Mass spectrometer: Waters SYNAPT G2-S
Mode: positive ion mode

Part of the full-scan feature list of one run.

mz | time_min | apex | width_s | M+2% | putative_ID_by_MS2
166.085 | 2.75 | 2.0e3 | 4 | - | C9H12NO2+
232.094 | 2.75 | 2.0e3 | 5 | - |
163.038 | 2.78 | 2.7e3 | 12 | - |
289.123 | 2.80 | 5.4e3 | 5 | - |
325.052 | 2.80 | 1.4e3 | 13 | - |
393.039 | 2.82 | 3.7e3 | 13 | - |
123.043 | 2.82 | 2.9e3 | 13 | - |
371.057 | 2.82 | 1.5e3 | 11 | - |
353.047 | 2.84 | 2.6e3 | 13 | - |
457.127 | 2.98 | 1.6e3 | 3 | - |
251.137 | 3.06 | 2.8e4 | 7 | - |
217.103 | 3.14 | 3.6e3 | 16 | - |
390.994 | 3.14 | 2.8e3 | 13 | - |
274.985 | 3.22 | 1.5e3 | 42 | - |
423.979 | 3.25 | 2.2e4 | 10 | 17 |
123.043 | 3.25 | 1.5e4 | 15 | - |
405.969 | 3.25 | 9.3e3 | 10 | 16 |
325.053 | 3.25 | 8.0e3 | 15 | - |
96.971 | 3.25 | 5.3e3 | 15 | - |
307.042 | 3.25 | 5.1e3 | 17 | - |
335.037 | 3.25 | 4.7e3 | 13 | - |
140.961 | 3.25 | 4.5e3 | 11 | - |
465.005 | 3.25 | 4.4e3 | 11 | 7 |
112.966 | 3.25 | 4.4e3 | 15 | - |
846.945 | 3.25 | 4.2e3 | 10 | 29 |
616.004 | 3.25 | 3.5e3 | 10 | - |
268.970 | 3.25 | 3.2e3 | 10 | - |
597.994 | 3.25 | 2.9e3 | 10 | - |
821.494 | 3.25 | 2.8e3 | 10 | - |
274.995 | 3.25 | 2.6e3 | 10 | - |
215.959 | 3.25 | 2.1e3 | 11 | - |
277.960 | 3.25 | 2.0e3 | 10 | - |
257.983 | 3.25 | 2.0e3 | 19 | - |
99.934 | 3.25 | 1.9e3 | 13 | - |
71.940 | 3.25 | 1.9e3 | 15 | - |
634.014 | 3.25 | 1.6e3 | 13 | - |
609.005 | 3.25 | 1.6e3 | 10 | - |
279.047 | 3.25 | 1.5e3 | 13 | - |
272.980 | 3.25 | 1.5e3 | 8 | - |
245.042 | 3.25 | 1.4e3 | 18 | - |
446.995 | 3.25 | 1.4e3 | 10 | - |
602.005 | 3.25 | 1.3e3 | 11 | 32 |
371.058 | 3.28 | 2.6e4 | 15 | 3 | C15H15O11+
179.032 | 3.28 | 2.4e4 | 15 | 1 | C9H7O4+
163.038 | 3.28 | 2.2e4 | 11 | - | C9H7O3+
393.039 | 3.28 | 2.2e4 | 15 | - |
353.047 | 3.28 | 2.0e4 | 13 | 3 |
794.028 | 3.28 | 1.6e4 | 11 | - |
343.063 | 3.28 | 1.3e4 | 15 | 4 |
796.039 | 3.28 | 7.8e3 | 11 | 6 |
395.054 | 3.28 | 6.2e3 | 12 | - |
776.018 | 3.28 | 6.0e3 | 10 | 42 |
409.010 | 3.28 | 5.4e3 | 17 | - |
779.054 | 3.28 | 5.0e3 | 18 | 8 |
135.043 | 3.28 | 3.7e3 | 11 | - |
145.027 | 3.28 | 3.5e3 | 13 | - |
133.027 | 3.28 | 3.4e3 | 11 | - |
256.985 | 3.28 | 3.3e3 | 11 | - |
161.022 | 3.28 | 3.0e3 | 13 | - |
275.969 | 3.28 | 2.8e3 | 26 | - |
778.031 | 3.28 | 2.7e3 | 8 | - |
610.010 | 3.28 | 2.4e3 | 8 | - |
636.466 | 3.28 | 2.2e3 | 10 | - |
355.061 | 3.28 | 1.9e3 | 11 | - |
297.057 | 3.28 | 1.8e3 | 13 | - |
781.065 | 3.28 | 1.8e3 | 13 | - |
820.487 | 3.28 | 1.8e3 | 10 | - |
117.033 | 3.28 | 1.5e3 | 13 | - |
411.049 | 3.28 | 1.5e3 | 28 | - |
601.029 | 3.28 | 1.4e3 | 13 | 47 |
286.980 | 3.28 | 1.4e3 | 11 | - |
221.042 | 3.28 | 1.3e3 | 10 | - |
797.024 | 3.28 | 1.3e3 | 10 | 20 |
750.029 | 3.35 | 1.6e3 | 15 | 15 |
261.128 | 3.41 | 3.6e3 | 7 | - |
390.030 | 3.41 | 2.3e3 | 22 | - |
177.053 | 3.50 | 2.1e3 | 8 | - |
392.128 | 3.50 | 1.8e3 | 8 | - |
465.099 | 3.55 | 2.1e3 | 8 | - |
144.079 | 3.58 | 4.7e3 | 8 | - |
307.174 | 3.58 | 1.6e3 | 5 | - |
305.154 | 3.60 | 2.1e3 | 5 | - |
391.154 | 3.63 | 3.1e3 | 7 | - |
377.081 | 3.66 | 2.1e5 | 6 | - | C16H18NaO9+
163.038 | 3.66 | 1.3e5 | 6 | 1 |
145.027 | 3.66 | 2.1e4 | 6 | - |
135.043 | 3.66 | 1.7e4 | 6 | - |
353.083 | 3.66 | 1.3e4 | 6 | - |
117.033 | 3.66 | 9.2e3 | 6 | - |
394.058 | 3.66 | 4.0e3 | 6 | - |
408.011 | 3.66 | 3.6e3 | 6 | - |
89.038 | 3.66 | 3.6e3 | 7 | - |
585.064 | 3.66 | 3.5e3 | 6 | - |
375.067 | 3.66 | 3.3e3 | 6 | - |
186.054 | 3.66 | 2.1e3 | 6 | - |
158.058 | 3.66 | 1.4e3 | 9 | - |
181.047 | 3.66 | 1.4e3 | 7 | - |
454.018 | 3.69 | 1.9e3 | 6 | - |
213.005 | 3.69 | 1.6e3 | 7 | - |
373.065 | 3.69 | 1.6e3 | 6 | - |
381.113 | 3.72 | 3.0e3 | 11 | - |
349.086 | 3.75 | 8.6e3 | 9 | - |
347.128 | 3.75 | 5.2e3 | 10 | - |
147.043 | 3.75 | 5.1e3 | 7 | - | C9H7O2+
307.174 | 3.75 | 2.0e3 | 11 | - |
119.049 | 3.75 | 1.3e3 | 7 | - |
403.154 | 3.78 | 8.0e3 | 5 | - |
419.127 | 3.78 | 5.0e3 | 5 | - |
349.180 | 3.78 | 1.8e3 | 5 | - |
373.178 | 3.81 | 1.6e3 | 7 | - |
409.071 | 3.81 | 1.5e3 | 10 | - |
500.715 | 3.84 | 1.7e3 | 5 | - |
343.134 | 3.87 | 1.6e4 | 5 | - |
287.079 | 3.87 | 9.6e3 | 5 | - |
359.107 | 3.87 | 4.6e3 | 5 | - |
309.060 | 3.87 | 3.0e3 | 5 | - |
177.066 | 3.87 | 2.2e3 | 5 | - |
425.138 | 3.89 | 1.7e4 | 5 | - |
441.112 | 3.89 | 1.0e4 | 5 | - |
379.096 | 3.89 | 5.6e3 | 6 | - |
177.053 | 3.89 | 4.7e3 | 17 | - |
409.107 | 3.92 | 1.5e4 | 8 | - |
207.063 | 3.92 | 6.4e3 | 8 | - | C11H11O4+
375.065 | 3.92 | 5.5e3 | 6 | - |
377.081 | 3.92 | 5.3e3 | 8 | - |
408.010 | 3.92 | 2.6e3 | 10 | - |
213.108 | 3.92 | 2.1e3 | 10 | - |
353.084 | 3.92 | 1.9e3 | 9 | - |
135.043 | 3.92 | 1.5e3 | 9 | - |
949.253 | 3.97 | 4.7e3 | 6 | - |
425.081 | 3.97 | 2.8e3 | 11 | - |
215.124 | 4.02 | 1.0e4 | 8 | - |
235.179 | 4.05 | 9.0e4 | 5 | - |
86.096 | 4.05 | 1.2e4 | 5 | - |
319.042 | 4.05 | 7.2e3 | 5 | - |
409.180 | 4.05 | 4.1e3 | 6 | - |
333.052 | 4.05 | 1.6e3 | 8 | - |
303.047 | 4.08 | 6.8e3 | 5 | - |
405.171 | 4.08 | 1.5e3 | 10 | - |
469.128 | 4.13 | 1.5e4 | 8 | - |
693.343 | 4.13 | 6.4e3 | 5 | - |
123.043 | 4.13 | 3.0e3 | 7 | - |
485.101 | 4.13 | 2.9e3 | 10 | - |
691.326 | 4.13 | 1.5e3 | 5 | - |
177.053 | 4.16 | 9.1e3 | 5 | - |
391.096 | 4.16 | 4.8e3 | 7 | - |
641.165 | 4.16 | 4.4e3 | 7 | - |
486.105 | 4.16 | 3.5e3 | 9 | - |
145.027 | 4.16 | 2.4e3 | 7 | - |
933.258 | 4.19 | 2.8e4 | 7 | 13 | Petunidin-3-coumaroyl rutinoside-5-glucoside, C43H49O23 [M]+
973.250 | 4.19 | 3.4e3 | 7 | - |
317.063 | 4.19 | 2.1e3 | 11 | - |
495.111 | 4.22 | 1.9e3 | 8 | - |
449.104 | 4.22 | 1.7e3 | 11 | - |
287.052 | 4.25 | 8.5e3 | 8 | - |
487.211 | 4.25 | 8.4e3 | 8 | - |
963.267 | 4.25 | 3.3e3 | 8 | - |
503.184 | 4.25 | 2.9e3 | 17 | - |
147.043 | 4.25 | 2.4e3 | 13 | - |
303.047 | 4.28 | 2.3e5 | 7 | - |
325.054 | 4.28 | 1.7e4 | 7 | - |
301.031 | 4.28 | 5.7e3 | 7 | - |
518.011 | 4.28 | 5.3e3 | 11 | - |
465.098 | 4.28 | 4.7e3 | 9 | - |
417.169 | 4.28 | 2.3e3 | 6 | - |
423.123 | 4.28 | 1.9e3 | 9 | - |
947.273 | 4.32 | 7.0e3 | 11 | - | C44H51O23+
369.148 | 4.32 | 3.1e3 | 7 | - |
477.226 | 4.32 | 1.4e3 | 15 | - |
371.143 | 4.37 | 3.3e3 | 9 | - |
177.053 | 4.37 | 2.6e3 | 9 | - |
977.284 | 4.40 | 3.2e3 | 6 | - |
279.091 | 4.40 | 2.5e3 | 41 | - |
271.077 | 4.40 | 1.4e3 | 6 | - |
535.756 | 4.40 | 1.3e3 | 9 | - |
594.395 | 4.43 | 4.9e3 | 7 | - |
536.764 | 4.43 | 4.3e3 | 5 | - |
1050.537 | 4.43 | 2.2e3 | 9 | - |
252.155 | 4.43 | 1.9e3 | 7 | - |
182.189 | 4.49 | 7.3e4 | 5 | - | C12H24N+
287.053 | 4.49 | 6.5e4 | 5 | - |
502.016 | 4.49 | 2.3e3 | 7 | - |
900.486 | 4.52 | 1.5e3 | 11 | - |
527.759 | 4.55 | 4.5e3 | 6 | - |
576.384 | 4.55 | 4.1e3 | 8 | - |
412.317 | 4.55 | 1.7e3 | 7 | - |
578.401 | 4.59 | 2.1e4 | 6 | - |
528.766 | 4.59 | 2.0e4 | 8 | - |
416.348 | 4.59 | 9.1e3 | 8 | - |
245.090 | 4.62 | 3.3e3 | 6 | - |
740.444 | 4.62 | 2.8e3 | 8 | - |
414.333 | 4.62 | 2.4e3 | 12 | - |
536.759 | 4.62 | 1.3e3 | 12 | - |
588.384 | 4.65 | 1.8e4 | 6 | - |
533.758 | 4.65 | 1.7e4 | 6 | - |
495.109 | 4.65 | 1.0e4 | 16 | - | C22H23O13+
271.149 | 4.65 | 4.7e3 | 8 | - |
273.165 | 4.69 | 2.2e4 | 10 | - |
534.766 | 4.72 | 1.4e4 | 6 | - |
590.400 | 4.72 | 1.3e4 | 6 | - |
1046.542 | 4.72 | 1.2e4 | 6 | - |
239.087 | 4.72 | 5.0e3 | 8 | - |
217.104 | 4.72 | 1.9e3 | 12 | - |
173.079 | 4.72 | 1.5e3 | 8 | - |
155.069 | 4.72 | 1.4e3 | 8 | - |
229.139 | 4.79 | 9.7e3 | 11 | - |
487.210 | 4.79 | 3.2e3 | 6 | - |
243.118 | 4.79 | 3.2e3 | 7 | - |
393.185 | 4.79 | 2.7e3 | 9 | - |
553.257 | 4.81 | 1.3e3 | 12 | - |
542.764 | 4.84 | 1.9e4 | 7 | - |
693.292 | 4.84 | 5.8e3 | 7 | - |
381.312 | 4.84 | 3.5e3 | 6 | - |
399.322 | 4.84 | 3.2e3 | 14 | - |
574.369 | 4.84 | 2.1e3 | 7 | - |
526.752 | 4.84 | 1.5e3 | 7 | - |
576.386 | 4.88 | 1.1e6 | 6 | - | C33H54NO7+
1032.529 | 4.88 | 4.0e5 | 6 | - | C50H82NO21+
414.334 | 4.88 | 3.7e5 | 6 | - | C27H44NO2+
527.759 | 4.88 | 3.3e5 | 6 | - |
535.745 | 4.88 | 5.5e4 | 6 | - |
357.497 | 4.88 | 4.2e4 | 6 | - |
738.436 | 4.88 | 1.3e4 | 6 | - |
558.744 | 4.88 | 1.0e4 | 6 | - |
543.730 | 4.88 | 6.9e3 | 6 | - |
591.221 | 4.88 | 4.4e3 | 10 | - |
253.193 | 4.88 | 2.9e3 | 10 | - |
271.204 | 4.88 | 1.4e3 | 12 | - |
607.195 | 4.88 | 1.4e3 | 10 | - |
543.771 | 4.92 | 1.4e4 | 9 | - |
1064.553 | 4.92 | 1.0e4 | 9 | - |
576.422 | 4.92 | 7.7e3 | 6 | - |
397.307 | 4.92 | 6.4e3 | 9 | - |
416.319 | 4.92 | 4.2e3 | 9 | - |
692.284 | 4.92 | 4.0e3 | 8 | - |
626.264 | 4.92 | 1.6e3 | 13 | - |
1034.546 | 4.95 | 1.3e6 | 7 | - |
1036.551 | 4.95 | 3.2e5 | 7 | - |
740.451 | 4.95 | 2.9e4 | 9 | - |
902.503 | 4.95 | 1.8e4 | 7 | - |
872.493 | 4.95 | 1.3e4 | 9 | - |
398.338 | 4.95 | 1.2e4 | 7 | - |
435.270 | 4.95 | 3.6e3 | 7 | - |
510.063 | 4.95 | 3.1e3 | 13 | - |
578.355 | 4.95 | 3.1e3 | 9 | - |
561.376 | 4.95 | 1.8e3 | 9 | - |
579.404 | 4.99 | 1.0e6 | 9 | - |
416.349 | 4.99 | 7.9e5 | 9 | 5 |
528.767 | 4.99 | 3.8e5 | 7 | - |
578.502 | 4.99 | 8.9e4 | 9 | - |
536.753 | 4.99 | 6.3e4 | 9 | - |
358.169 | 4.99 | 5.8e4 | 7 | - |
1056.526 | 4.99 | 4.0e4 | 9 | - |
581.409 | 4.99 | 2.8e4 | 7 | - |
544.236 | 4.99 | 1.1e4 | 7 | - |
559.751 | 4.99 | 9.8e3 | 11 | - |
255.208 | 4.99 | 6.4e3 | 9 | - |
378.022 | 4.99 | 5.2e3 | 13 | - |
545.736 | 4.99 | 5.1e3 | 7 | - |
1072.499 | 4.99 | 5.1e3 | 9 | 33 |
510.061 | 4.99 | 4.9e3 | 15 | - |
273.219 | 4.99 | 4.0e3 | 9 | - |
346.171 | 4.99 | 3.2e3 | 9 | - |
397.185 | 4.99 | 2.9e3 | 9 | - |
363.160 | 4.99 | 2.8e3 | 9 | - |
540.304 | 4.99 | 2.6e3 | 11 | - |
529.364 | 4.99 | 1.9e3 | 11 | - |
463.205 | 4.99 | 1.8e3 | 11 | - |
458.359 | 4.99 | 1.6e3 | 7 | - |
457.201 | 4.99 | 1.5e3 | 13 | - |
275.990 | 4.99 | 1.5e3 | 13 | - |
521.281 | 4.99 | 1.4e3 | 11 | - |
347.674 | 4.99 | 1.4e3 | 7 | - |
578.436 | 5.03 | 6.6e3 | 11 | - |
1035.595 | 5.03 | 4.4e3 | 15 | - |
514.263 | 5.06 | 1.1e4 | 6 | - |
415.316 | 5.06 | 4.4e3 | 17 | - |
257.133 | 5.06 | 4.3e3 | 6 | - |
333.058 | 5.10 | 4.3e3 | 8 | - |
383.328 | 5.13 | 1.7e3 | 12 | - |
255.119 | 5.17 | 1.7e3 | 10 | - |
429.296 | 5.17 | 1.5e3 | 23 | - |
535.774 | 5.22 | 2.8e3 | 13 | - |
331.207 | 5.26 | 5.8e3 | 10 | - |
329.192 | 5.29 | 1.7e3 | 6 | - |
213.109 | 5.39 | 1.7e3 | 10 | - |
577.369 | 5.39 | 1.4e3 | 12 | - |
447.217 | 5.42 | 1.0e4 | 8 | - |
463.191 | 5.42 | 4.6e3 | 8 | - |
232.094 | 5.42 | 1.6e3 | 8 | - |
471.217 | 5.45 | 2.5e4 | 8 | - | C21H36NaO10+
301.160 | 5.49 | 4.5e3 | 8 | - |
232.988 | 5.52 | 4.5e3 | 8 | - |
234.985 | 5.52 | 2.7e3 | 6 | - |
170.996 | 5.52 | 1.8e3 | 8 | - |
113.963 | 5.52 | 1.4e3 | 131 | - |
195.910 | 5.55 | 1.6e3 | 108 | - |
89.939 | 5.55 | 1.6e3 | 127 | - |
631.795 | 5.63 | 1.7e3 | 8 | - |
347.074 | 5.66 | 2.4e4 | 6 | - | C17H15O8+
182.189 | 5.66 | 1.7e3 | 132 | - | C12H24N+
315.176 | 5.72 | 8.1e3 | 8 | - |
389.249 | 5.76 | 1.6e3 | 10 | - |
461.232 | 5.79 | 1.4e3 | 9 | - |
313.160 | 5.91 | 2.1e3 | 7 | - |
575.226 | 5.97 | 1.5e4 | 8 | - |
591.201 | 5.97 | 4.7e3 | 12 | - |
509.232 | 5.97 | 2.3e3 | 6 | - |
425.174 | 6.09 | 3.5e4 | 5 | - |
270.961 | 6.14 | 3.6e3 | 5 | - |
268.964 | 6.14 | 3.4e3 | 5 | - |
285.128 | 6.20 | 4.1e3 | 7 | - |
112.955 | 6.22 | 2.2e3 | 146 | - |
213.144 | 6.31 | 1.6e4 | 6 | - |
373.216 | 6.33 | 2.5e3 | 7 | - |
575.225 | 6.38 | 1.3e3 | 8 | - |
130.966 | 6.45 | 2.1e3 | 125 | - |
261.107 | 6.50 | 1.8e4 | 6 | - |
227.124 | 6.50 | 5.8e3 | 4 | - |
163.074 | 6.50 | 1.5e3 | 12 | - |
96.960 | 6.52 | 3.4e3 | 138 | - |
190.932 | 6.57 | 1.7e3 | 142 | - |
487.211 | 6.66 | 3.0e3 | 5 | - |
192.137 | 6.68 | 2.0e3 | 4 | - |
112.966 | 6.74 | 1.6e3 | 150 | - |
259.091 | 6.76 | 1.6e3 | 8 | - |
250.176 | 6.80 | 4.0e3 | 10 | - |
343.170 | 6.86 | 2.4e3 | 6 | - |
289.175 | 6.86 | 1.6e3 | 5 | - |
249.183 | 6.86 | 1.5e3 | 7 | - |
158.153 | 6.91 | 3.0e3 | 8 | - |
617.272 | 6.95 | 1.3e4 | 5 | - |
603.258 | 6.95 | 1.1e4 | 6 | - |
619.231 | 6.95 | 4.9e3 | 6 | - |
633.246 | 6.95 | 4.8e3 | 5 | - |
1117.596 | 6.95 | 2.4e3 | 6 | - |
1117.348 | 6.95 | 2.1e3 | 6 | - |
214.251 | 7.00 | 5.5e3 | 5 | - |
271.186 | 7.05 | 3.9e3 | 6 | - |
172.168 | 7.05 | 2.3e3 | 5 | - |
230.246 | 7.08 | 7.6e3 | 7 | - |
645.267 | 7.14 | 1.0e4 | 7 | - |
661.241 | 7.14 | 5.5e3 | 7 | - |
631.252 | 7.14 | 2.1e3 | 7 | - |
316.282 | 7.27 | 1.8e4 | 7 | - |
1029.075 | 7.27 | 3.4e3 | 11 | - |
919.707 | 7.27 | 2.4e3 | 23 | - |
149.022 | 7.33 | 8.7e3 | 7 | - |
245.076 | 7.33 | 4.2e3 | 5 | - |
617.273 | 7.36 | 2.0e5 | 7 | 7 | C27H46NaO14+
633.247 | 7.36 | 5.7e4 | 7 | 13 |
181.085 | 7.36 | 4.5e3 | 7 | - |
247.116 | 7.36 | 3.1e3 | 7 | - |
229.105 | 7.36 | 2.5e3 | 17 | - |
317.123 | 7.36 | 1.4e3 | 5 | - |
992.057 | 7.42 | 1.6e4 | 6 | - |
991.805 | 7.42 | 1.1e4 | 6 | - |
1084.298 | 7.42 | 3.0e3 | 6 | - |
1005.536 | 7.42 | 2.6e3 | 11 | - |
902.862 | 7.42 | 1.5e3 | 9 | - |
920.711 | 7.46 | 1.6e3 | 10 | - |
1086.351 | 7.49 | 4.7e3 | 6 | - |
1086.096 | 7.49 | 3.9e3 | 6 | - |
1086.850 | 7.49 | 2.5e3 | 6 | - |
659.284 | 7.52 | 2.2e5 | 8 | 7 |
675.258 | 7.52 | 7.0e4 | 8 | 13 |
373.183 | 7.52 | 9.7e3 | 14 | - |
313.162 | 7.52 | 6.6e3 | 16 | - |
271.115 | 7.52 | 5.8e3 | 12 | - |
127.038 | 7.52 | 5.1e3 | 12 | - |
338.128 | 7.52 | 4.0e3 | 8 | - |
85.064 | 7.52 | 3.7e3 | 12 | - |
303.073 | 7.52 | 2.8e3 | 10 | - |
318.047 | 7.52 | 1.7e3 | 12 | - |
109.028 | 7.52 | 1.3e3 | 12 | - |
97.028 | 7.52 | 1.3e3 | 12 | - |
645.268 | 7.55 | 1.5e5 | 8 | 6 |
661.242 | 7.55 | 4.8e4 | 8 | 14 |
640.313 | 7.55 | 1.5e4 | 8 | - |
247.116 | 7.55 | 9.5e3 | 9 | - |
181.085 | 7.55 | 5.2e3 | 6 | - |
707.237 | 7.55 | 2.5e3 | 8 | - |
98.984 | 7.55 | 2.0e3 | 6 | - |
250.998 | 7.55 | 1.5e3 | 6 | - |
174.991 | 7.55 | 1.4e3 | 8 | - |
893.691 | 7.69 | 3.0e3 | 20 | - |
920.711 | 7.69 | 2.2e3 | 20 | - |
329.227 | 7.69 | 1.8e3 | 6 | - |
214.124 | 7.69 | 1.7e3 | 6 | - |
894.695 | 7.78 | 1.8e3 | 20 | - |
919.707 | 7.84 | 3.7e3 | 20 | - |
721.252 | 7.89 | 4.6e3 | 12 | - |
659.283 | 7.92 | 6.7e5 | 8 | 7 |
656.274 | 7.92 | 6.4e4 | 6 | - |
665.260 | 7.92 | 2.6e4 | 6 | - |
663.761 | 7.92 | 2.6e4 | 8 | - |
682.358 | 7.92 | 1.9e4 | 9 | - |
509.267 | 7.92 | 7.5e3 | 6 | - |
373.182 | 7.92 | 6.2e3 | 8 | - |
690.212 | 7.92 | 5.8e3 | 9 | - |
